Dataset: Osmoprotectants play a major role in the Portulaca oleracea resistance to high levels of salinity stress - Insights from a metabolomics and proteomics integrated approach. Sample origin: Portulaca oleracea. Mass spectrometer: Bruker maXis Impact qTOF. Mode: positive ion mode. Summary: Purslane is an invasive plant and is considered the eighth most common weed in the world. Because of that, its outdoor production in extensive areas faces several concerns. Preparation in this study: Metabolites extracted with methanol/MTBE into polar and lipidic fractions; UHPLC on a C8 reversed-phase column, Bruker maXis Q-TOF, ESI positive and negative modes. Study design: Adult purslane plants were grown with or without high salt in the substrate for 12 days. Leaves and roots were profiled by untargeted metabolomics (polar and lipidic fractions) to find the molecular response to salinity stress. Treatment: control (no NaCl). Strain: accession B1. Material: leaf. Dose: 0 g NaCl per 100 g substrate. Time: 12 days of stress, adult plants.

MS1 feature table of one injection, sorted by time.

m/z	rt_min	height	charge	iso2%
324.215	1.00	1.6e3	-	-
467.872	1.00	1.0e3	-	-
492.838	1.00	9.2e2	-	-
384.175	1.01	1.1e3	-	-
294.206	1.02	8.3e2	-	-
336.930	1.03	1.1e3	-	-
549.405	1.04	7.9e2	-	-
725.562	1.05	1.3e3	-	-
431.240	1.06	9.7e2	-	-
306.894	1.06	9.3e2	-	-
304.299	1.07	1.0e3	-	-
838.597	1.07	9.3e2	-	-
722.515	1.08	8.3e2	-	-
311.182	1.08	7.6e2	-	-
739.537	1.08	8.8e2	-	-
291.195	1.09	1.5e3	-	-
1082.567	1.09	9.9e2	-	-
473.828	1.09	9.2e2	-	-
498.832	1.09	7.7e2	-	-
345.143	1.10	1.1e3	-	-
359.316	1.10	9.2e2	-	-
373.933	1.11	8.6e2	-	-
335.165	1.12	1.5e3	-	-
457.257	1.12	1.3e3	-	-
904.524	1.13	1.4e3	-	-
316.284	1.13	1.3e3	-	-
372.886	1.13	1.1e3	-	-
478.320	1.13	1.1e3	-	-
1083.239	1.13	1.0e3	-	-
909.480	1.13	9.8e2	-	-
325.200	1.13	8.0e2	-	-
920.520	1.14	1.1e3	-	-
699.356	1.14	9.6e2	-	-
340.282	1.14	8.5e2	-	-
360.324	1.14	7.8e2	-	-
299.257	1.15	1.2e3	-	-
1082.904	1.15	1.1e3	-	-
363.310	1.15	1.1e3	-	-
1077.901	1.16	9.2e2	-	-
1078.235	1.16	8.9e2	-	-
